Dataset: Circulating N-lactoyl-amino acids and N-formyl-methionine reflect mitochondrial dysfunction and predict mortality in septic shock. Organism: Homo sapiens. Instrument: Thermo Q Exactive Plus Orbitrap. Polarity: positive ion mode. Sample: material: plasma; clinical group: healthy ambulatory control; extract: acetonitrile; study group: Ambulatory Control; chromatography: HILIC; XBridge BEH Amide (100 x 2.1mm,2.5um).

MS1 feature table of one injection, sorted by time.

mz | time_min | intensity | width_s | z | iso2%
441.043 | 3.09 | 1.7e5 | 21 | 1 | -
104.992 | 3.09 | 1.5e5 | 16 | - | -
359.124 | 3.09 | 8.9e4 | 40 | - | -
515.262 | 3.09 | 8.3e4 | 6 | - | -
665.244 | 3.09 | 6.9e4 | 16 | 1 | -
313.089 | 3.09 | 6.6e4 | 9 | - | -
257.149 | 3.09 | 4.3e4 | 10 | - | -
216.123 | 3.09 | 4.2e4 | 11 | - | -
441.123 | 3.09 | 4.1e4 | 6 | - | -
199.001 | 3.09 | 3.8e4 | 24 | - | -
105.037 | 3.09 | 3.6e4 | 17 | - | -
180.058 | 3.09 | 3.6e4 | 16 | - | -
288.087 | 3.09 | 3.6e4 | 22 | - | -
155.081 | 3.09 | 3.5e4 | 9 | - | -
583.756 | 3.09 | 3.4e4 | 12 | - | -
829.390 | 3.09 | 3.2e4 | 5 | - | -
138.049 | 3.11 | 5.7e5 | 4 | - | -
146.060 | 3.11 | 3.0e5 | 6 | - | -
235.108 | 3.11 | 1.7e5 | 6 | - | -
360.067 | 3.11 | 8.8e4 | 5 | - | -
181.009 | 3.11 | 7.4e4 | 5 | - | -
604.127 | 3.11 | 4.4e4 | 20 | - | -
218.081 | 3.11 | 4.3e4 | 7 | - | -
265.056 | 3.11 | 3.9e4 | 10 | - | -
425.069 | 3.13 | 6.6e5 | 20 | 1 | -
295.066 | 3.13 | 6.1e5 | 5 | - | -
174.102 | 3.13 | 2.3e5 | 6 | - | -
468.099 | 3.13 | 2.1e5 | 5 | - | -
200.054 | 3.13 | 1.6e5 | 5 | - | -
160.025 | 3.13 | 8.8e4 | 5 | - | -
493.280 | 3.13 | 8.4e4 | 6 | - | -
231.084 | 3.13 | 8.1e4 | 7 | - | -
126.128 | 3.13 | 7.1e4 | 6 | - | -
202.086 | 3.13 | 5.0e4 | 24 | - | -
111.092 | 3.13 | 5.0e4 | 6 | - | -
77.038 | 3.13 | 4.9e4 | 21 | - | -
110.071 | 3.13 | 4.5e4 | 36 | - | -
627.112 | 3.13 | 4.3e4 | 11 | - | -
126.066 | 3.13 | 4.0e4 | 17 | - | -
642.083 | 3.13 | 3.6e4 | 20 | - | -
641.213 | 3.13 | 3.5e4 | 6 | - | -
162.055 | 3.15 | 1.3e5 | 23 | - | -
116.107 | 3.15 | 6.9e4 | 49 | - | -
127.123 | 3.15 | 3.8e4 | 5 | - | -
138.043 | 3.17 | 3.1e5 | 7 | - | -
248.141 | 3.17 | 3.1e5 | 11 | - | -
144.081 | 3.17 | 2.0e5 | 10 | - | -
273.084 | 3.17 | 1.9e5 | 4 | - | -
190.050 | 3.17 | 1.8e5 | 26 | - | -
130.065 | 3.17 | 1.7e5 | 11 | - | -
138.055 | 3.17 | 1.6e5 | 7 | - | -
170.060 | 3.17 | 1.4e5 | 8 | - | -
325.017 | 3.17 | 1.3e5 | 5 | - | -
337.142 | 3.17 | 8.0e4 | 8 | - | -
195.099 | 3.17 | 6.7e4 | 4 | - | -
186.076 | 3.17 | 6.7e4 | 4 | - | -
245.077 | 3.19 | 5.5e5 | 6 | - | -
146.060 | 3.19 | 3.9e5 | 6 | - | -
257.113 | 3.19 | 3.8e5 | 8 | - | -
82.945 | 3.19 | 2.5e5 | 7 | - | -
96.922 | 3.19 | 2.1e5 | 5 | - | -
158.118 | 3.19 | 2.0e5 | 6 | - | -
396.162 | 3.19 | 1.9e5 | 5 | - | -
184.064 | 3.19 | 1.4e5 | 9 | - | -
251.101 | 3.19 | 1.2e5 | 6 | - | -
193.162 | 3.21 | 2.4e5 | 6 | - | -
86.071 | 3.21 | 2.0e5 | 8 | - | -
274.201 | 3.21 | 1.7e5 | 13 | - | -
114.058 | 3.23 | 8.6e5 | 7 | - | -
114.084 | 3.23 | 4.6e5 | 12 | - | -
226.082 | 3.23 | 4.3e5 | 13 | 1 | -
152.022 | 3.23 | 4.2e5 | 10 | - | -
478.195 | 3.23 | 1.2e5 | 13 | - | -
603.265 | 3.23 | 9.6e4 | 10 | - | -
227.012 | 3.23 | 8.9e4 | 8 | - | -
339.141 | 3.25 | 7.8e5 | 9 | 1 | -
86.071 | 3.25 | 4.7e5 | 9 | - | -
99.043 | 3.25 | 3.1e5 | 9 | - | -
370.171 | 3.25 | 3.0e5 | 8 | - | -
155.093 | 3.25 | 2.0e5 | 12 | - | -
297.122 | 3.25 | 1.7e5 | 8 | - | -
258.108 | 3.25 | 1.6e5 | 13 | - | -
172.119 | 3.27 | 9.1e5 | 9 | - | -
371.166 | 3.27 | 3.9e5 | 8 | - | -
112.050 | 3.30 | 4.3e5 | 13 | - | -
279.131 | 3.30 | 2.0e5 | 9 | - | -
104.107 | 3.30 | 1.6e5 | 12 | - | -
302.196 | 3.30 | 1.6e5 | 10 | - | -
490.206 | 3.30 | 9.7e4 | 7 | - | -
208.133 | 3.30 | 6.8e4 | 8 | - | -
86.096 | 3.32 | 2.7e5 | 6 | - | -
102.066 | 3.32 | 1.3e5 | 12 | - | -
102.066 | 3.34 | 7.3e4 | 10 | - | -
79.227 | 3.34 | 6.2e4 | 7 | - | -
330.227 | 3.36 | 1.6e5 | 12 | - | -
220.133 | 3.36 | 1.0e5 | 7 | - | -
87.055 | 3.36 | 9.2e4 | 52 | - | -
79.006 | 3.36 | 5.7e4 | 7 | - | -
230.140 | 3.36 | 5.6e4 | 36 | - | -
284.185 | 3.38 | 2.5e5 | 13 | - | -
